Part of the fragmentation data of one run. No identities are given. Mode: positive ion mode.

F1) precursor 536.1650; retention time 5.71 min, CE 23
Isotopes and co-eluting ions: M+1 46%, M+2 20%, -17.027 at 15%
peaks = [(97.946, 2185), (109.138, 2155), (136.836, 2185), (219.914, 2062), (281.051, 3876), (282.817, 2320), (299.060, 10000), (395.352, 2951), (415.038, 3942), (503.104, 2794)]

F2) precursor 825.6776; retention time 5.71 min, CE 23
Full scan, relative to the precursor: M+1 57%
peaks = [(96.069, 1232), (117.091, 10000), (175.133, 8511), (184.074, 2358), (233.175, 3879), (291.218, 1855), (291.692, 1157), (402.663, 1350), (541.393, 5464), (567.604, 1414)]

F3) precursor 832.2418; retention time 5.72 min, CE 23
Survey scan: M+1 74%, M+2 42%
peaks = [(184.073, 3638), (221.084, 1626), (239.095, 1453), (281.052, 1059), (299.061, 3621), (355.070, 10000), (359.030, 1120), (415.037, 1487), (429.088, 843), (745.474, 939)]

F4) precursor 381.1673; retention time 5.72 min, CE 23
peaks = [(380.352, 60), (381.167, 949), (381.298, 10000)]

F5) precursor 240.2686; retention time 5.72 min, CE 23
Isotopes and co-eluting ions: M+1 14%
peaks = [(83.086, 89), (240.269, 10000)]

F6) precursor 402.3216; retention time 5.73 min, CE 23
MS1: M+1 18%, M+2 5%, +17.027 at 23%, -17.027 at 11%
peaks = [(59.012, 3125), (59.014, 3278), (88.978, 3523), (184.809, 2941), (246.304, 3372), (384.334, 10000)]

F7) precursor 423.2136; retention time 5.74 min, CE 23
peaks = [(55.912, 241), (89.060, 357), (121.072, 248), (165.093, 249), (169.080, 223), (242.103, 233), (423.214, 10000)]

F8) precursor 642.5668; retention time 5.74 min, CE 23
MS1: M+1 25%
peaks = [(102.127, 10000), (184.074, 8857), (240.302, 8491), (264.901, 7954), (396.346, 7617)]

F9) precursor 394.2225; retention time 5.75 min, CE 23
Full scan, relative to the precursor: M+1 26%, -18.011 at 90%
peaks = [(86.107, 8662), (137.827, 7786), (142.881, 7996), (217.032, 8127), (220.282, 10000), (259.034, 9103), (335.263, 7870)]

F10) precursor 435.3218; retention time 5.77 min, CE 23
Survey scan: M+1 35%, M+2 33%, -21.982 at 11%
peaks = [(53.984, 8773), (76.033, 7946), (149.046, 8749), (177.801, 8079), (198.066, 8918), (287.819, 8515), (305.174, 9153), (307.207, 10000), (377.650, 9451)]

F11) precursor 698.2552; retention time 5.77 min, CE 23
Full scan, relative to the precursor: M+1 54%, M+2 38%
peaks = [(202.089, 5215), (221.085, 4971), (225.044, 3228), (239.095, 6875), (279.068, 3213), (295.103, 10000), (369.124, 5288), (384.172, 3196), (520.720, 3186), (660.924, 2820)]

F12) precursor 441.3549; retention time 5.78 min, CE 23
peaks = [(132.855, 134), (160.048, 122), (191.843, 123), (202.833, 114), (285.764, 139), (288.998, 126), (415.785, 147), (441.354, 10000)]

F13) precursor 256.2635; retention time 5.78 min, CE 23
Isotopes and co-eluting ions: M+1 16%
peaks = [(256.263, 10000)]

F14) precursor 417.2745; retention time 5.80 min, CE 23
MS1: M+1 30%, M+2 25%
peaks = [(89.061, 5488), (154.037, 6070), (174.928, 5969), (201.901, 4953), (202.066, 10000), (250.127, 5289), (297.779, 5219)]

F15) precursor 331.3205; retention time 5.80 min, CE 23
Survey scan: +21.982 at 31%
peaks = [(55.949, 10000), (56.040, 9528), (74.004, 8756)]

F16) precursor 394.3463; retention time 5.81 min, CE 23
peaks = [(131.044, 238), (141.930, 235), (209.117, 274), (256.128, 249), (270.035, 257), (338.746, 247), (394.347, 10000)]

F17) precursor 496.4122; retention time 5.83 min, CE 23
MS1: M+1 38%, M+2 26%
peaks = [(58.154, 10000), (59.404, 7720), (82.491, 9082), (122.225, 7666), (184.074, 7969), (203.316, 7290), (357.637, 7998)]

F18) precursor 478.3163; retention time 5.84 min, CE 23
peaks = [(51.913, 9448), (57.424, 8833), (60.249, 8623), (77.823, 9233), (92.380, 7622), (148.283, 8711), (216.485, 8652), (468.402, 10000)]

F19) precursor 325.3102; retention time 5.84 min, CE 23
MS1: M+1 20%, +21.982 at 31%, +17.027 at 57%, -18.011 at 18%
peaks = [(105.880, 3201), (325.310, 10000)]

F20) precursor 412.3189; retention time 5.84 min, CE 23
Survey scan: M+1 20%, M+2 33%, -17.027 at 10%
peaks = [(112.027, 1125), (170.994, 1288), (189.015, 1077), (278.120, 1078), (301.141, 10000), (386.914, 1083)]

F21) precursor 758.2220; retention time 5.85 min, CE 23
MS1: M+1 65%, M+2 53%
peaks = [(184.073, 10000), (221.085, 1179), (239.095, 1283), (281.051, 2146), (299.062, 6953), (355.070, 3435), (359.029, 3296), (415.036, 3140), (429.089, 4426), (503.107, 4424)]

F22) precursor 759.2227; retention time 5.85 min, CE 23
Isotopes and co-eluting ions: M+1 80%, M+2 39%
peaks = [(184.073, 10000), (281.051, 1357), (299.062, 3208), (300.062, 1512), (355.070, 984), (415.037, 1102), (416.036, 1029), (429.088, 1625), (430.089, 1703), (504.108, 1761)]

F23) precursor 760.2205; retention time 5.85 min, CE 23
peaks = [(184.073, 10000), (281.052, 933), (299.062, 2454), (300.063, 830), (301.058, 1445), (359.030, 948), (417.036, 880), (429.087, 1043), (431.086, 1115), (505.105, 1285)]

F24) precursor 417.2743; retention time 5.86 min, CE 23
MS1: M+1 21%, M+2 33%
peaks = [(64.985, 7402), (79.906, 9590), (93.094, 8652), (136.921, 8696), (169.966, 10000), (191.034, 8374), (237.808, 7700)]

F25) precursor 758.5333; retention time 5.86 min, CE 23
peaks = [(184.073, 10000), (239.094, 1711), (281.051, 3250), (299.062, 9819), (355.070, 3977), (359.028, 3828), (415.036, 3577), (429.089, 5601), (430.089, 1652), (503.107, 5405)]

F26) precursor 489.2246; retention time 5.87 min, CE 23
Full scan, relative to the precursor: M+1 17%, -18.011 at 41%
peaks = [(90.959, 208), (199.848, 244), (374.104, 280), (377.189, 757), (400.985, 341), (406.952, 260), (433.252, 958), (489.226, 10000)]

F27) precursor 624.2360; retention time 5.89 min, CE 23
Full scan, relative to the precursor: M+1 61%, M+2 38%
peaks = [(93.957, 6284), (184.073, 7271), (197.044, 6055), (202.066, 9014), (239.095, 10000), (280.755, 8135), (336.087, 6606), (369.122, 6904), (405.148, 8242), (521.450, 7017)]

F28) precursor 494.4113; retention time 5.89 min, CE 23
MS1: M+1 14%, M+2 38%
peaks = [(107.133, 524), (111.050, 591), (139.103, 814), (294.314, 623), (371.384, 549), (397.274, 5518), (453.336, 10000)]

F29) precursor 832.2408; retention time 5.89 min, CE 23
peaks = [(184.074, 4490), (221.085, 1576), (239.096, 1865), (281.052, 1251), (299.062, 2732), (355.070, 10000), (413.267, 1660), (415.037, 1331), (429.089, 1183), (503.108, 995)]

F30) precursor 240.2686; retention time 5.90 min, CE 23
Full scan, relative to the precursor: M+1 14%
peaks = [(240.236, 270), (240.268, 10000)]

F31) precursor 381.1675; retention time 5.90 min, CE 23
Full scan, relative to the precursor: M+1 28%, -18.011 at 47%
peaks = [(66.062, 229), (87.060, 199), (111.966, 202), (130.138, 194), (151.084, 227), (296.341, 220), (299.869, 208), (381.167, 10000)]

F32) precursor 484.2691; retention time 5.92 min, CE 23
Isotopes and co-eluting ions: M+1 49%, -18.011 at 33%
peaks = [(56.632, 1396), (65.309, 1246), (81.260, 1220), (132.065, 1272), (133.086, 2382), (145.589, 1084), (484.274, 10000)]

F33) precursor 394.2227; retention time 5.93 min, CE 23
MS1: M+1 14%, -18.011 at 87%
peaks = [(76.981, 10000), (118.873, 8085), (209.117, 9873)]

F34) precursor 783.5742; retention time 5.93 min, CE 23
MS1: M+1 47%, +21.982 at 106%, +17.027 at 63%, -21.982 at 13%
peaks = [(184.073, 10000), (214.749, 1259), (220.797, 1247), (308.951, 1193), (393.297, 7744), (413.266, 3772), (494.189, 1164), (562.564, 1359), (596.910, 1479), (662.265, 1178)]

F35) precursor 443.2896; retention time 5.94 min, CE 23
peaks = [(137.015, 3517), (139.016, 3465), (182.875, 4140), (247.957, 4137), (300.342, 4019), (425.174, 10000)]

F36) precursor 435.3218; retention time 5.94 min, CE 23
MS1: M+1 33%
peaks = [(61.986, 9121), (68.894, 9629), (77.019, 8726), (258.954, 9092), (435.328, 10000)]

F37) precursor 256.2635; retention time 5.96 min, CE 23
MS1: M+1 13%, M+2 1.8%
peaks = [(256.263, 10000)]

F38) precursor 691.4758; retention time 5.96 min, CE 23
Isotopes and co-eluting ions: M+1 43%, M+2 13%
peaks = [(183.063, 10000), (184.073, 427), (214.081, 1718), (377.158, 530), (451.229, 434), (691.474, 1464)]

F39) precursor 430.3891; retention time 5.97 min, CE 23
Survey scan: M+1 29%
peaks = [(91.057, 1832), (114.923, 1366), (134.876, 1500), (169.851, 1361), (185.193, 1727), (342.019, 3242), (359.029, 2786), (360.029, 10000), (361.028, 2620), (427.211, 1697)]

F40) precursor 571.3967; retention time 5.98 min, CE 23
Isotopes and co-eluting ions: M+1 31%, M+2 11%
peaks = [(571.396, 10000)]

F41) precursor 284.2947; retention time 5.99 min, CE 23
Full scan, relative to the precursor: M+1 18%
peaks = [(284.294, 10000)]

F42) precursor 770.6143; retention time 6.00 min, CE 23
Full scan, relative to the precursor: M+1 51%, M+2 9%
peaks = [(85.101, 444), (102.128, 10000), (122.948, 349), (184.073, 5596), (202.066, 632), (403.379, 365), (509.753, 347), (587.465, 1458), (711.457, 2971)]

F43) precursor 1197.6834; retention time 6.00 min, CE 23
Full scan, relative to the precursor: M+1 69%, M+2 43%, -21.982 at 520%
peaks = [(336.067, 1598), (520.508, 62), (884.607, 1594), (885.612, 187), (1179.673, 1921), (1180.680, 220), (1197.683, 10000)]

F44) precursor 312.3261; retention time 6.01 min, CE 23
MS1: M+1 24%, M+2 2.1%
peaks = [(312.326, 10000)]

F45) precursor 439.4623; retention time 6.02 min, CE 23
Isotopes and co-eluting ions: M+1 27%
peaks = [(52.926, 9752), (74.984, 10000), (83.008, 9163), (86.957, 9521), (296.087, 7989)]

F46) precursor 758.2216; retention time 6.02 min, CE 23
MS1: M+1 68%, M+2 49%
peaks = [(184.073, 10000), (221.084, 1248), (239.095, 1653), (281.051, 2571), (299.062, 7729), (355.070, 3147), (359.029, 2991), (415.037, 3359), (429.089, 4448), (503.107, 4724)]

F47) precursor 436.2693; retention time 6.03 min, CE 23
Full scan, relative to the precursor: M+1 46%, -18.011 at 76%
peaks = [(61.968, 10000), (89.886, 8500), (144.190, 8445), (177.024, 9607), (229.194, 8845), (314.075, 8460), (344.268, 8099), (357.320, 9097)]

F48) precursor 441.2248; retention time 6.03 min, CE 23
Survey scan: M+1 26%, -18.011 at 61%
peaks = [(58.070, 136), (62.003, 124), (75.054, 135), (123.019, 137), (149.074, 141), (155.872, 143), (312.000, 131), (353.210, 131), (415.793, 140), (441.225, 10000)]

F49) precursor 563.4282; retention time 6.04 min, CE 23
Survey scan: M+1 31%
peaks = [(394.886, 50), (563.428, 10000)]

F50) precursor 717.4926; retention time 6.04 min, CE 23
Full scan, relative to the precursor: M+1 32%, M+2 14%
peaks = [(183.063, 10000), (184.074, 1772), (202.089, 463), (214.081, 1722), (240.077, 591), (377.158, 515), (717.487, 1578)]

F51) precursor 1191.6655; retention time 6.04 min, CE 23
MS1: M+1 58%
peaks = [(202.065, 327), (261.028, 345), (321.048, 345), (542.299, 2720), (884.606, 1858), (885.615, 367), (900.580, 2998), (901.573, 359), (1173.651, 323), (1191.670, 10000)]

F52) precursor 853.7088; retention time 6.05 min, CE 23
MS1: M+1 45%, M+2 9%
peaks = [(117.091, 10000), (175.133, 6792), (184.074, 3975), (233.175, 5459), (349.006, 1907), (349.260, 2610), (536.118, 2136), (541.394, 4573), (661.192, 1996)]

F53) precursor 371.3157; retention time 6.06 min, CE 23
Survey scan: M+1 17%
peaks = [(55.038, 1950), (57.070, 3387), (140.024, 2070), (153.039, 2146), (177.024, 2221), (355.070, 10000)]

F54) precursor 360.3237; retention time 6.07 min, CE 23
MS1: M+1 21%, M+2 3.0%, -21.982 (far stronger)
peaks = [(360.324, 10000)]

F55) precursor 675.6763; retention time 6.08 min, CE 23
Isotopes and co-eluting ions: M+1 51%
peaks = [(81.990, 645), (94.989, 577), (184.073, 10000), (185.077, 1621), (205.924, 701), (211.098, 569), (305.093, 615), (321.315, 1213), (338.341, 3796), (572.650, 596)]

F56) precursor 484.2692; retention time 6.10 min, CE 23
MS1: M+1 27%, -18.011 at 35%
peaks = [(75.968, 765), (119.104, 858), (124.115, 923), (133.086, 1755), (209.117, 939), (369.415, 1110), (467.358, 1958), (484.274, 10000)]

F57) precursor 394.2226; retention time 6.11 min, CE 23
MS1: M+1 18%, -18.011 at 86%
peaks = [(77.932, 9128), (85.112, 8322), (157.186, 10000), (177.985, 8036), (212.213, 9120)]

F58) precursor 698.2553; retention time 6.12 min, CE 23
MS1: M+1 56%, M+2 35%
peaks = [(146.982, 2861), (184.073, 6259), (221.084, 5855), (239.095, 6524), (281.980, 2477), (295.103, 9272), (369.121, 6937), (515.407, 6613), (563.268, 2633), (639.401, 10000)]

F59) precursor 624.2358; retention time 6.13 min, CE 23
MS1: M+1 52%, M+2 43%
peaks = [(225.795, 7153), (239.095, 10000), (261.966, 8345), (295.103, 9663), (297.000, 6865), (342.864, 7275)]

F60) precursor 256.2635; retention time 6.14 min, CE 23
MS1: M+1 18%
peaks = [(256.263, 10000)]

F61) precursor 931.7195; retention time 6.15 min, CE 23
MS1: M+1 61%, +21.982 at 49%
peaks = [(133.086, 4592), (177.113, 3008), (184.073, 2300), (277.217, 2284), (321.244, 1617), (353.215, 1599), (535.311, 2883), (563.432, 2279), (647.436, 10000), (838.977, 1531)]

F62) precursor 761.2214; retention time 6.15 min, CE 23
peaks = [(184.073, 10000), (185.078, 322), (202.089, 339), (281.052, 395), (299.063, 715), (300.062, 402), (301.060, 554), (506.106, 411), (563.429, 304)]

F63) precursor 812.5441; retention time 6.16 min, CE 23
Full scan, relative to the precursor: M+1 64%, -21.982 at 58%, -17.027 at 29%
peaks = [(184.073, 10000), (207.998, 4131), (352.070, 388), (371.400, 369), (399.821, 382), (583.885, 384), (605.553, 1079), (627.535, 704), (725.509, 616), (812.551, 5649)]

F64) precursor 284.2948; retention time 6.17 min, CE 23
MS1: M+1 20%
peaks = [(284.294, 10000)]

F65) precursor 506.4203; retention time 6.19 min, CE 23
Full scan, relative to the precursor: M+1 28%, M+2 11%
peaks = [(55.894, 9209), (146.915, 8496), (162.179, 9756), (222.827, 8335), (245.798, 9834), (460.824, 9966), (501.444, 10000)]

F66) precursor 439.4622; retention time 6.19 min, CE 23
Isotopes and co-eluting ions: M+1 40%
peaks = [(77.903, 8326), (294.962, 9224), (350.325, 9174), (394.193, 10000)]

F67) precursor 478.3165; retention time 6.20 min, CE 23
peaks = [(69.477, 6626), (80.508, 6387), (105.826, 6499), (113.448, 6934), (128.384, 7686), (166.198, 6558), (191.430, 6831), (212.103, 10000), (258.113, 8589), (426.628, 7588)]

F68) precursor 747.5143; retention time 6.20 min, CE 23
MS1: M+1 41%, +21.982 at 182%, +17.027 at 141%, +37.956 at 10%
peaks = [(105.119, 407), (182.894, 411), (184.073, 10000), (185.077, 1005), (204.133, 446), (208.897, 398), (342.163, 450), (570.148, 399), (613.228, 404), (656.008, 476)]

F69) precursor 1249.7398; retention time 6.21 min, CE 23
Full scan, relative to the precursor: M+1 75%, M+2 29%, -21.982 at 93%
peaks = [(884.599, 52), (1249.739, 10000)]

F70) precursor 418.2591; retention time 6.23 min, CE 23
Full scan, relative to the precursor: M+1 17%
peaks = [(68.662, 8877), (119.115, 8130), (139.624, 8848), (139.667, 9253), (179.682, 9644), (189.330, 10000), (283.361, 8457), (313.771, 8403), (377.072, 8896)]

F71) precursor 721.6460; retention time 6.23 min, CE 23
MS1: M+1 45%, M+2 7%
peaks = [(184.073, 2710), (185.077, 137), (380.315, 195), (467.362, 129), (703.573, 147), (721.645, 10000)]

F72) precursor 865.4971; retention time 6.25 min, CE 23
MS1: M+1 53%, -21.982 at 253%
peaks = [(463.217, 61), (509.203, 123), (865.496, 10000)]

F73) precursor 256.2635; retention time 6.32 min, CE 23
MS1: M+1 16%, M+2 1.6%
peaks = [(256.263, 10000)]

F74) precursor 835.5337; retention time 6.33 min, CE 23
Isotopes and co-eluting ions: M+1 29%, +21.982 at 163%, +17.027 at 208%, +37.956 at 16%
peaks = [(184.073, 3267), (299.061, 751), (339.288, 753), (355.071, 1731), (356.070, 1531), (357.070, 762), (358.068, 790), (575.503, 10000), (748.491, 829), (835.537, 1045)]

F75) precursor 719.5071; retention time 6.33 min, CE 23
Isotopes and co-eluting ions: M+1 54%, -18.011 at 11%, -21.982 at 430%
peaks = [(183.063, 8921), (184.073, 10000), (185.077, 542), (214.081, 2012), (377.157, 473), (435.236, 401), (451.229, 333), (578.523, 651), (616.407, 429), (719.499, 1210)]

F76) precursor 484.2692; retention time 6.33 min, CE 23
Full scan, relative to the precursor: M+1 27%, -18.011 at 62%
peaks = [(77.959, 1201), (109.043, 989), (133.086, 1255), (172.903, 1108), (297.823, 1059), (309.171, 1035), (401.984, 1144), (429.400, 1193), (467.356, 2046), (484.275, 10000)]

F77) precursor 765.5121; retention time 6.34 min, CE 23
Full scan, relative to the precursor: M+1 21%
peaks = [(86.096, 377), (184.073, 1111), (514.457, 385), (638.452, 4319), (697.525, 10000)]

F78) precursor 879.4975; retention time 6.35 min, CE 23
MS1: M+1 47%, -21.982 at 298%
peaks = [(112.977, 77), (184.073, 184), (286.990, 1630), (613.187, 81), (697.524, 110), (759.425, 86), (819.339, 80), (833.462, 108), (861.486, 127), (879.496, 10000)]

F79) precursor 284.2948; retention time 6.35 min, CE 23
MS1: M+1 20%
peaks = [(284.295, 10000)]

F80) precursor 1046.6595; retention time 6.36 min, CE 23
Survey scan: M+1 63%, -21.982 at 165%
peaks = [(884.604, 53), (1046.659, 10000)]

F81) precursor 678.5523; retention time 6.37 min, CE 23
peaks = [(184.073, 10000)]

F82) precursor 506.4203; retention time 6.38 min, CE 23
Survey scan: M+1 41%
peaks = [(71.039, 9272), (111.018, 9688), (164.180, 10000), (273.741, 9824)]

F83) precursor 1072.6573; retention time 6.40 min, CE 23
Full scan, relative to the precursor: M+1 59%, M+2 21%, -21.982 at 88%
peaks = [(343.402, 55), (953.071, 53), (1054.025, 59), (1054.641, 245), (1072.657, 10000)]

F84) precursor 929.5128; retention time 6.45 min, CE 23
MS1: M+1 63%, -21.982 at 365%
peaks = [(286.990, 2081), (625.520, 68), (929.512, 10000)]

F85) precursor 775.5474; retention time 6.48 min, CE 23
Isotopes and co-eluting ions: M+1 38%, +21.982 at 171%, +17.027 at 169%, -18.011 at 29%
peaks = [(184.073, 10000), (185.077, 723), (339.289, 3691), (592.444, 318), (716.435, 365)]

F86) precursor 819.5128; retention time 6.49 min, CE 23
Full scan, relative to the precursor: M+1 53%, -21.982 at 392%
peaks = [(184.073, 128), (463.219, 84), (481.228, 62), (819.512, 10000)]

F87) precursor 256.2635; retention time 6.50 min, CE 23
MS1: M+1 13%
peaks = [(256.263, 10000)]

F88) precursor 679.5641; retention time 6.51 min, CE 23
peaks = [(184.073, 10000), (185.077, 1792)]

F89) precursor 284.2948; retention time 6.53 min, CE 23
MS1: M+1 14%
peaks = [(284.295, 10000)]

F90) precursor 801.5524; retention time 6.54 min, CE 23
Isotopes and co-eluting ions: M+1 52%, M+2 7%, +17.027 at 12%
peaks = [(184.073, 9473), (185.077, 582), (219.174, 10000), (618.457, 689), (742.452, 765)]

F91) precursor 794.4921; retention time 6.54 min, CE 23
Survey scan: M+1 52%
peaks = [(184.073, 871), (543.438, 731), (667.431, 2681), (726.504, 10000), (727.506, 375), (794.497, 467)]

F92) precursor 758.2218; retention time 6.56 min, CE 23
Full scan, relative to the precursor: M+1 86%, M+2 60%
peaks = [(184.073, 3838), (207.998, 1781), (239.095, 2198), (281.051, 3389), (299.062, 10000), (355.070, 4346), (359.028, 3623), (415.037, 4214), (429.089, 6450), (503.107, 5410)]

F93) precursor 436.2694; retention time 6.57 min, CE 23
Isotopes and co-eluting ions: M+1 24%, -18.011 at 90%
peaks = [(74.108, 10000), (88.946, 7624), (107.082, 8877), (241.258, 8468), (287.184, 9210)]

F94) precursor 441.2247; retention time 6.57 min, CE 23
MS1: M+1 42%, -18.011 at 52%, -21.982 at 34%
peaks = [(62.061, 121), (73.087, 126), (120.086, 109), (251.872, 115), (306.758, 106), (441.224, 10000)]

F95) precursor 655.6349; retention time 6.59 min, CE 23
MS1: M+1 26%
peaks = [(102.128, 10000), (142.142, 1197), (146.982, 2192), (244.949, 1033), (253.038, 1019), (509.453, 1152), (531.440, 2812), (536.504, 3154)]

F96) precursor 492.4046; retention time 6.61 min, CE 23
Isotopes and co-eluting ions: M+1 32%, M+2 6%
peaks = [(111.853, 4893), (194.842, 4597), (428.663, 5571), (486.111, 5176), (492.403, 10000)]

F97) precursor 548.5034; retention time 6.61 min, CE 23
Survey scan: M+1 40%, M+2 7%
peaks = [(83.036, 9944), (163.091, 9730), (176.822, 8056), (237.236, 9611), (290.207, 10000), (291.208, 9143)]

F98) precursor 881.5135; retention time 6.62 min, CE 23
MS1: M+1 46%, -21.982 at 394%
peaks = [(184.073, 74), (286.990, 1777), (305.001, 80), (525.188, 95), (577.520, 87), (726.503, 91), (881.513, 10000)]

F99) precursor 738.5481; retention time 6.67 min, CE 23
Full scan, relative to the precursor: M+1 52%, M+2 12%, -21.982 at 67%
peaks = [(86.097, 59), (184.073, 502), (185.077, 52), (555.439, 221), (555.489, 66), (597.478, 114), (679.423, 314), (679.496, 222), (738.549, 10000)]

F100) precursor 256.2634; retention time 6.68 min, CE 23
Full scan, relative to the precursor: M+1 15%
peaks = [(256.263, 10000)]

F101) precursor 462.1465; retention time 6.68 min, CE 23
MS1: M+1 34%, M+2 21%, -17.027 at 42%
peaks = [(50.076, 8066), (52.950, 8462), (63.032, 8511), (69.083, 9155), (252.262, 7900), (308.703, 9849), (430.087, 10000)]

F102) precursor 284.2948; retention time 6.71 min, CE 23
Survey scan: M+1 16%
peaks = [(284.295, 10000)]

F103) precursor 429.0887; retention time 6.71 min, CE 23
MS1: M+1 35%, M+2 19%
peaks = [(73.047, 1187), (91.057, 997), (149.045, 675), (167.055, 687), (341.018, 892), (342.018, 2798), (359.028, 3162), (360.029, 10000), (361.026, 511)]

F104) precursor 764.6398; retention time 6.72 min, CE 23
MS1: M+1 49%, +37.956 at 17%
peaks = [(184.073, 151), (482.384, 62), (500.395, 442), (579.524, 129), (623.495, 189), (705.447, 67), (764.639, 10000)]

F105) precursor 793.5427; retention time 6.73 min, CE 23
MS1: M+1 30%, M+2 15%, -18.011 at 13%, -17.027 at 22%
peaks = [(86.096, 322), (184.073, 2179), (542.489, 553), (666.483, 5161), (725.556, 10000), (726.559, 473)]

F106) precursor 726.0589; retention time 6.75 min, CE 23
peaks = [(86.096, 858), (542.490, 2554), (543.494, 875), (666.483, 10000), (667.486, 3967)]

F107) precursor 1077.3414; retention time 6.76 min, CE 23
peaks = [(542.489, 461), (666.483, 3118), (667.486, 980), (725.556, 10000), (726.560, 3882), (727.562, 571)]

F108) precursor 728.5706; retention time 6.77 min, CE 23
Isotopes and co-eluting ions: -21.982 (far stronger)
peaks = [(86.096, 460), (184.073, 6025), (544.497, 457), (545.452, 431), (545.502, 909), (668.489, 1083), (669.497, 3806), (710.564, 10000), (711.561, 4602), (728.567, 2905)]

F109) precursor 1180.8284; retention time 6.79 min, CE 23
peaks = [(184.074, 593), (542.491, 1932), (543.495, 651), (666.483, 6001), (667.488, 3159), (668.487, 670), (725.556, 10000), (726.560, 6128), (727.562, 1196), (931.531, 359)]

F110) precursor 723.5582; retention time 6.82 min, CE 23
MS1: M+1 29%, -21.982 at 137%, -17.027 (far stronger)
peaks = [(86.096, 88), (184.073, 153), (463.299, 105), (503.500, 83), (520.509, 141), (521.511, 149), (664.469, 101), (693.510, 296), (694.013, 183), (723.556, 10000)]

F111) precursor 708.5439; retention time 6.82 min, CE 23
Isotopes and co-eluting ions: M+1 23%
peaks = [(184.073, 10000), (185.077, 3445), (186.078, 2876), (187.081, 385)]

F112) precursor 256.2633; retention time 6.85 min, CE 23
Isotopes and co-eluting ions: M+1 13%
peaks = [(256.263, 10000)]

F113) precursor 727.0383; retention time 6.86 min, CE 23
peaks = [(86.096, 770), (542.491, 587), (543.493, 2686), (544.497, 526), (666.483, 922), (667.486, 10000), (668.490, 2524)]

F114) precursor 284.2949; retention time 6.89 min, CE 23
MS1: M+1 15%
peaks = [(284.295, 10000)]

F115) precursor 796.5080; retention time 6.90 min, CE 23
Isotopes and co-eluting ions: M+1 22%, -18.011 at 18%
peaks = [(146.982, 307), (184.073, 524), (545.454, 479), (669.445, 2698), (728.519, 10000), (729.523, 380)]

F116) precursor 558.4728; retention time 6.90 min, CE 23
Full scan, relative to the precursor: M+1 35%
peaks = [(61.902, 811), (107.042, 831), (133.086, 973), (140.022, 793), (202.088, 804), (220.041, 791), (369.298, 3633), (397.331, 4639), (545.014, 961), (558.466, 10000)]

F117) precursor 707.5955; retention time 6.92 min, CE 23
peaks = [(184.073, 10000), (185.077, 1514)]

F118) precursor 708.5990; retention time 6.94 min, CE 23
peaks = [(184.073, 10000), (185.077, 2886), (186.078, 1367)]

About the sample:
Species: Homo sapiens
Acquired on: Thermo Orbitrap Exploris 240
Study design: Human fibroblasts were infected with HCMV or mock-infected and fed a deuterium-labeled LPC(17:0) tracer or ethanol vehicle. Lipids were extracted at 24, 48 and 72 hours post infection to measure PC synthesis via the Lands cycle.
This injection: strain: HFF-hTERT fibroblasts; treatment: HCMV infection (TB40/E-GFP); material: cultured fibroblast cells; time: 24 hours post infection
Data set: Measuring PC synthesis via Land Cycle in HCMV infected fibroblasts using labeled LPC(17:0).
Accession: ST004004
